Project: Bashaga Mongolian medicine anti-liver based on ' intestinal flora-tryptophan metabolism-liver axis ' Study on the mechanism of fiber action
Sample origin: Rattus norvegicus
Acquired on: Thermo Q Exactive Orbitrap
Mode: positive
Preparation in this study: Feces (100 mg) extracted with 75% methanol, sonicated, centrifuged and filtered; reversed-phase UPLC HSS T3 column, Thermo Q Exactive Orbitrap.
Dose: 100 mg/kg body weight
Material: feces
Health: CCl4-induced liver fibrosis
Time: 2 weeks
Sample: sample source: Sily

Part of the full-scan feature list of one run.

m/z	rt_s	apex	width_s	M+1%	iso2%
324.1916	170	1.1e6	10	-	-
219.1340	170	1.0e6	19	-	-
198.0763	170	9.3e5	17	-	-
189.1234	170	9.2e5	27	-	-
240.1342	170	8.9e5	13	-	-
127.5970	170	8.8e5	6	-	-
277.0932	170	8.6e5	8	-	-
274.1397	170	8.5e5	15	-	-
182.1177	170	8.5e5	8	-	-
182.0676	170	8.0e5	15	-	-
270.1449	170	8.0e5	17	-	-
294.1183	170	7.8e5	10	-	-
151.0615	170	7.7e5	15	-	-
284.1605	170	7.5e5	17	-	-
258.1448	170	7.4e5	13	-	-
269.1133	170	7.4e5	13	-	-
314.1708	170	7.4e5	15	-	-
296.1605	170	7.0e5	27	-	-
288.2029	170	6.9e5	13	-	-
312.1553	170	6.8e5	17	-	-
239.1027	170	6.5e5	15	-	-
341.1708	170	6.5e5	34	-	-
300.1552	170	6.4e5	17	-	-
285.1560	170	5.4e5	8	-	-
312.1916	170	5.3e5	21	-	-
446.1783	170	5.1e5	8	-	-
232.1180	170	5.0e5	23	-	-
138.0913	170	4.6e5	15	-	-
256.1293	170	4.6e5	21	-	-
317.1818	170	4.1e5	19	-	-
359.1813	170	4.1e5	14	-	-
330.1655	170	3.9e5	25	-	-
382.1971	170	3.5e5	25	-	-
312.1441	170	3.4e5	32	-	-
343.1498	170	3.3e5	19	-	-
328.1867	170	3.2e5	30	-	-
167.0815	170	3.1e5	12	-	-
329.1343	170	2.6e5	13	-	-
148.0394	172	2.0e6	13	-	-
183.0514	172	1.9e6	8	-	-
355.1864	172	1.6e6	10	-	-
194.0813	172	1.4e6	13	-	-
262.1108	172	1.2e6	8	-	-
285.1445	172	1.0e6	19	-	-
257.1132	172	9.5e5	19	-	-
354.2022	172	9.5e5	17	-	-
214.1186	172	8.9e5	15	-	-
253.1183	172	8.7e5	27	-	-
183.1130	172	8.6e5	10	-	-
230.1024	172	8.2e5	15	-	-
221.1284	172	8.1e5	17	-	-
253.0819	172	7.6e5	10	-	-
260.1494	172	7.2e5	18	-	-
271.1290	172	7.1e5	22	-	-
342.1547	172	6.9e5	10	-	-
216.1344	172	6.8e5	13	-	-
310.1760	172	6.6e5	19	-	-
318.1658	172	6.0e5	17	-	-
208.0967	172	5.7e5	17	-	-
252.1343	172	5.7e5	10	-	-
207.1129	172	5.7e5	19	-	-
210.0762	172	5.6e5	17	-	-
282.1450	172	5.3e5	21	-	-
216.0868	172	4.9e5	15	-	-
340.1865	172	4.6e5	21	-	-
127.0392	172	4.5e5	25	-	-
228.0504	172	4.5e5	8	-	-
339.1552	172	4.4e5	25	-	-
328.1502	172	4.3e5	15	-	-
266.1498	172	4.2e5	21	-	-
325.1393	172	3.7e5	23	-	-
399.1763	172	3.3e5	10	-	-
254.1862	172	2.9e5	10	-	-
225.0870	172	2.9e5	15	-	-
111.0445	172	2.7e5	38	-	-
273.1806	172	2.5e5	15	-	-
280.1657	174	2.5e6	10	-	-
215.1391	174	2.5e6	13	-	-
180.1020	174	2.4e6	15	-	-
217.1548	174	2.4e6	10	-	-
225.1234	174	1.9e6	19	-	-
228.1343	174	1.9e6	13	-	-
324.1806	174	1.9e6	8	-	-
254.1387	174	1.7e6	13	-	-
253.1547	174	1.5e6	19	-	-
256.1180	174	1.5e6	10	-	-
264.1340	174	1.1e6	17	-	-
241.1183	174	1.0e6	19	-	-
154.0864	174	9.5e5	10	-	-
169.0972	174	8.3e5	17	-	-
238.1073	174	8.1e5	15	-	-
268.1292	174	7.2e5	21	-	-
294.1812	174	6.9e5	13	-	-
278.1500	174	6.4e5	13	-	-
266.1385	174	6.4e5	13	-	-
184.1082	174	6.2e5	13	-	-
301.1397	174	5.8e5	17	-	-
353.1707	174	5.4e5	13	-	-
327.1917	174	5.3e5	26	-	-
263.1027	174	4.9e5	13	-	-
286.1762	174	4.7e5	38	-	-
112.9672	174	4.7e5	55	-	-
117.9599	174	4.6e5	42	-	-
318.2023	174	4.6e5	10	-	-
288.1554	174	4.4e5	17	-	-
326.1708	174	4.3e5	19	-	-
346.1970	174	4.3e5	17	-	-
193.0973	174	4.2e5	18	-	-
299.1242	174	4.1e5	21	-	-
191.1180	174	4.1e5	23	-	-
357.1657	174	4.0e5	15	-	-
296.1499	174	3.9e5	23	-	-
308.1605	174	3.8e5	21	-	-
281.1132	174	3.6e5	15	-	-
124.0760	174	3.4e5	23	-	-
344.1813	174	3.2e5	23	-	-
290.1713	174	3.1e5	19	-	-
251.1026	174	3.0e5	21	-	-
182.0925	174	2.9e5	16	-	-
369.1656	174	2.8e5	15	-	-
354.1656	174	2.2e5	15	-	-
315.1915	174	2.1e5	11	-	-
281.1496	176	1.9e6	17	-	-
251.1390	176	1.7e6	19	-	-
234.1238	176	1.4e6	13	-	-
252.1230	176	7.9e5	19	-	-
181.1337	176	7.9e5	10	-	-
241.1546	176	7.9e5	19	-	-
173.1286	176	7.7e5	11	-	-
343.1864	176	6.8e5	19	-	-
213.0870	176	4.6e5	27	-	-
288.1918	176	4.6e5	11	-	-
154.0499	176	4.5e5	21	-	-
254.1500	176	4.5e5	23	-	-
284.1495	176	4.4e5	27	-	-
331.1503	176	4.0e5	17	-	-
313.1395	176	3.9e5	27	-	-
214.1075	176	3.7e5	23	-	-
322.1761	176	3.5e5	38	-	-
298.1397	176	3.4e5	17	-	-
311.1239	176	3.3e5	15	-	-
337.1757	176	3.3e5	39	-	-
332.1815	176	3.3e5	17	-	-
326.2071	176	3.1e5	38	-	-
212.1283	176	2.5e5	8	-	-
208.1333	178	1.7e6	8	-	-
279.1338	178	1.2e6	13	-	-
200.0919	178	9.0e5	13	-	-
199.1442	178	7.8e5	19	-	-
125.9644	178	7.4e5	45	-	-
360.2128	178	6.3e5	13	-	-
295.1289	178	6.2e5	21	-	-
206.1176	178	5.6e5	8	-	-
284.1240	178	5.0e5	19	-	-
350.1708	178	4.9e5	15	-	-
235.1077	178	4.9e5	15	-	-
139.0754	178	4.9e5	23	-	-
180.0656	178	4.5e5	23	-	-
293.1495	178	4.4e5	21	-	-
282.1812	178	4.0e5	19	-	-
379.2109	178	3.9e5	15	-	-
228.0869	178	3.8e5	27	-	-
221.0919	178	3.5e5	17	-	-
338.1709	178	3.4e5	19	-	-
307.1290	178	3.3e5	19	-	-
255.1702	178	3.2e5	26	-	-
337.1399	178	3.0e5	26	-	-
111.9687	180	1.7e6	90	-	-
118.0655	180	1.6e6	11	-	-
265.1547	180	1.6e6	19	18	-
311.1601	180	1.3e6	30	-	-
260.1605	180	1.1e6	13	-	-
148.1122	180	9.4e5	11	-	-
236.1279	180	6.8e5	15	-	-
242.1499	180	6.6e5	13	-	-
301.1758	180	6.3e5	23	-	-
178.9908	180	6.2e5	95	-	-
309.1445	180	5.9e5	25	-	-
235.1442	180	5.4e5	24	-	-
270.1338	180	5.3e5	25	-	-
228.1233	180	4.9e5	33	-	-
219.1130	180	4.9e5	11	-	-
355.1501	180	4.8e5	17	-	-
213.1599	180	4.6e5	13	-	-
220.1084	180	4.2e5	11	-	-
274.2013	180	3.8e5	13	-	-
260.1132	180	3.4e5	11	-	-
294.1337	180	3.3e5	15	-	-
128.1436	182	2.7e6	9	-	-
233.1496	182	2.4e6	11	-	-
220.1545	182	1.7e6	8	-	-
203.1392	182	1.5e6	11	-	-
171.9931	182	1.4e6	55	-	-
267.1704	182	1.3e6	11	-	-
244.1181	182	1.0e6	15	-	-
110.5221	182	9.0e5	13	-	-
202.1075	182	8.5e5	31	-	-
314.2074	182	7.2e5	11	-	-
218.0925	182	6.7e5	11	-	-
348.1556	182	6.4e5	13	-	-
277.1756	182	6.1e5	9	-	-
302.1388	182	5.7e5	9	-	-
233.1285	182	5.5e5	11	-	-
366.1658	182	5.0e5	15	-	-
211.1442	182	4.4e5	27	-	-
362.2077	182	4.1e5	8	-	-
198.1237	182	3.6e5	23	-	-
280.1545	182	3.3e5	13	-	-
192.1020	182	2.6e5	19	-	-
443.2753	182	2.2e5	21	-	-
232.1082	182	2.2e5	19	-	-
257.1860	184	1.0e6	9	-	-
116.0710	184	9.6e5	36	-	-
250.2014	184	9.6e5	11	-	-
140.0707	184	9.6e5	15	-	-
339.1915	184	8.9e5	13	-	-
246.0797	184	8.1e5	9	-	-
115.9644	184	7.7e5	30	-	-
541.3383	184	6.2e5	9	-	-
155.0704	184	5.3e5	15	-	-
216.1232	184	5.3e5	30	-	-
304.1867	184	4.6e5	21	-	-
183.0766	184	4.2e5	15	-	-
291.1340	184	4.1e5	13	-	-
296.1969	184	3.8e5	11	-	-
156.1021	184	3.3e5	13	-	-
173.1651	184	2.8e5	15	-	-
324.1555	184	2.7e5	21	-	-
351.1552	184	2.1e5	21	-	-
237.1599	186	2.5e6	17	-	-
303.0064	186	1.1e6	9	-	-
172.5202	186	1.0e6	9	-	-
207.0766	186	8.8e5	9	-	-
281.1860	186	7.9e5	9	-	-
346.1149	186	7.7e5	9	-	-
316.1546	186	7.2e5	6	-	-
183.1018	186	7.1e5	13	-	-
114.9674	186	6.8e5	67	-	-
324.2171	186	5.7e5	9	-	-
198.1127	186	4.4e5	32	-	-
249.1234	186	4.2e5	27	-	-
264.1595	186	4.1e5	17	-	-
254.1025	186	3.7e5	27	-	-
130.0654	186	3.4e5	30	-	-
250.1438	186	3.1e5	11	-	-
277.1547	186	2.8e5	19	-	-
348.1918	186	2.6e5	13	-	-
289.1757	186	2.3e5	19	-	-
394.1969	186	2.3e5	19	-	-
122.0604	186	2.2e5	39	-	-
305.1707	189	2.6e6	9	-	-
230.0483	189	2.1e6	6	-	-
297.1810	189	1.9e6	11	-	-
205.0974	189	1.7e6	9	-	-
319.1654	189	1.7e6	11	23	-
146.1177	189	1.1e6	9	-	-
381.2271	189	7.9e5	26	22	-
345.1810	189	7.8e5	9	-	-
383.1814	189	7.8e5	13	-	-
172.9565	189	5.4e5	58	-	-
328.2230	189	4.7e5	13	-	-
305.1497	189	3.8e5	28	-	-
285.1810	189	3.7e5	13	-	-
334.1764	189	2.8e5	9	-	-
262.1650	189	2.6e5	15	-	-
154.9838	189	2.2e5	15	-	-
168.0658	191	1.1e6	9	-	-
248.1494	191	9.4e5	9	-	-
335.1605	191	7.9e5	11	-	-
311.1966	191	5.7e5	15	-	-
222.1490	191	3.5e5	17	-	-
161.0599	191	2.0e5	11	-	-
309.1810	193	2.1e6	11	14	-
234.1239	193	1.7e6	9	-	-
190.1341	193	1.2e6	9	-	-
134.0966	193	9.2e5	11	-	-
249.1598	193	9.0e5	11	-	-
332.2179	193	6.7e5	13	-	-
278.1137	193	4.7e5	9	-	-
376.1393	193	4.6e5	11	-	-
188.1647	193	4.0e5	9	-	-
115.0757	193	2.8e5	9	-	-
287.1392	193	2.6e5	17	-	-
277.1183	193	2.5e5	26	-	-
155.9873	193	2.1e5	30	-	-
296.1860	193	2.0e5	9	-	-
152.9951	195	1.9e6	60	-	-
286.1440	195	1.8e6	9	-	-
263.1388	195	1.0e6	15	-	-
324.1917	195	9.0e5	17	-	-
349.1759	195	8.7e5	13	-	-
266.1752	195	7.7e5	9	-	-
333.1809	195	7.3e5	11	-	-
308.2431	195	6.1e5	15	-	-
199.9755	195	5.9e5	49	-	-
321.1448	195	5.3e5	15	-	-
166.9908	195	4.3e5	55	-	-
307.1654	195	4.2e5	28	-	-
460.2757	195	3.8e5	17	-	-
280.0817	195	3.6e5	11	-	-
167.9987	195	3.0e5	43	-	-
345.1324	195	2.8e5	15	-	-
238.1440	195	2.1e5	9	-	-
310.1650	195	2.0e5	17	-	-
167.0130	195	1.9e5	17	-	-
247.1078	197	8.1e5	11	-	-
285.1235	197	4.7e5	13	-	-
302.1964	199	1.3e6	11	-	-
224.1756	199	4.4e5	11	-	-
259.0827	199	3.6e5	9	-	-
278.1963	202	2.6e6	15	-	-
461.2283	202	2.5e6	11	-	-
307.9852	202	1.9e6	9	-	-
134.0602	202	1.4e6	9	-	-
158.0966	202	1.4e6	9	-	-
244.0968	202	1.2e6	6	-	-
344.0331	202	1.1e6	9	-	-
306.1814	202	1.1e6	9	-	-
161.0473	202	1.1e6	9	-	-
349.0117	202	1.0e6	9	-	-
476.3070	202	9.8e5	9	-	-
230.0426	202	9.0e5	6	-	-
248.1395	202	8.7e5	6	-	-
330.2388	202	7.9e5	11	-	-
158.5228	202	7.9e5	9	-	-
214.0864	202	7.8e5	9	-	-
170.0308	202	7.4e5	9	-	-
194.1178	202	7.4e5	9	-	-
161.0123	202	7.3e5	6	-	-
181.5254	202	7.3e5	9	-	-
342.2023	202	7.0e5	13	-	-
273.0618	202	6.9e5	9	-	-
248.1645	202	6.6e5	15	-	-
283.2015	202	6.6e5	9	-	-
338.2072	202	6.4e5	11	-	-
164.0707	202	6.4e5	11	-	-
316.2231	202	6.3e5	17	-	-
262.1188	202	5.5e5	9	-	-
247.1442	202	5.4e5	15	-	-
323.1966	202	5.2e5	15	-	-
302.2075	202	5.0e5	28	-	-
289.1183	202	4.8e5	15	-	-
241.1070	202	4.7e5	24	-	-
313.1628	202	4.5e5	13	-	-
268.1657	202	4.2e5	13	-	-
288.1707	202	4.1e5	9	-	-
355.2228	202	4.1e5	15	-	-
301.0855	202	3.8e5	13	-	-
373.2448	202	3.7e5	9	-	-
498.2811	202	3.5e5	15	-	-
251.1752	202	3.5e5	15	-	-
111.9848	202	3.4e5	49	-	-
281.1000	202	3.2e5	13	-	-
417.2019	202	2.7e5	11	-	-
201.1123	202	2.4e5	24	-	-
292.1655	202	2.3e5	9	-	-
345.1446	202	1.9e5	9	-	-
279.1704	204	2.1e6	9	-	-
459.2124	204	1.6e6	9	-	-
165.9831	204	1.6e6	62	-	-
138.0551	204	1.4e6	9	-	-
225.1484	204	1.3e6	11	-	-
155.9937	204	1.1e6	60	-	-
354.1448	204	1.1e6	9	-	-
363.2164	204	1.0e6	11	-	-
375.1914	204	9.8e5	9	-	-
322.2013	204	9.5e5	9	-	-
315.1684	204	9.1e5	13	-	-
207.1381	204	9.0e5	11	-	-
161.1326	204	7.7e5	11	-	-
457.1967	204	6.3e5	9	-	-
172.1696	204	5.9e5	9	-	-
155.9907	204	5.7e5	66	-	-
605.2162	204	5.5e5	9	-	-
130.1518	204	4.7e5	9	-	-
289.1547	204	4.5e5	21	-	-
271.1541	204	4.3e5	30	-	-
316.2120	204	4.1e5	15	-	-
336.1917	204	4.1e5	17	-	-
236.1647	204	3.5e5	11	-	-
243.1588	204	3.1e5	13	-	-
153.9935	204	2.9e5	41	-	-
477.2951	204	2.6e5	11	-	-
333.1334	206	1.5e6	9	-	-
344.2543	206	1.0e6	9	-	-
232.1908	206	9.7e5	9	-	-
392.2179	206	8.1e5	11	-	-
315.1228	206	5.9e5	17	-	-
366.2849	206	5.4e5	9	-	-
313.1185	206	5.3e5	9	-	-
138.9954	206	5.3e5	90	-	-
178.0500	206	5.0e5	13	-	-
315.0523	206	4.0e5	11	-	-
158.9862	206	3.7e5	47	-	-
482.2858	206	3.5e5	15	-	-
235.1693	208	2.6e6	13	13	-
112.0183	208	2.0e6	32	-	-
243.1227	208	1.9e6	11	-	-
223.1693	208	1.4e6	21	-	-
283.1152	208	1.1e6	9	-	-
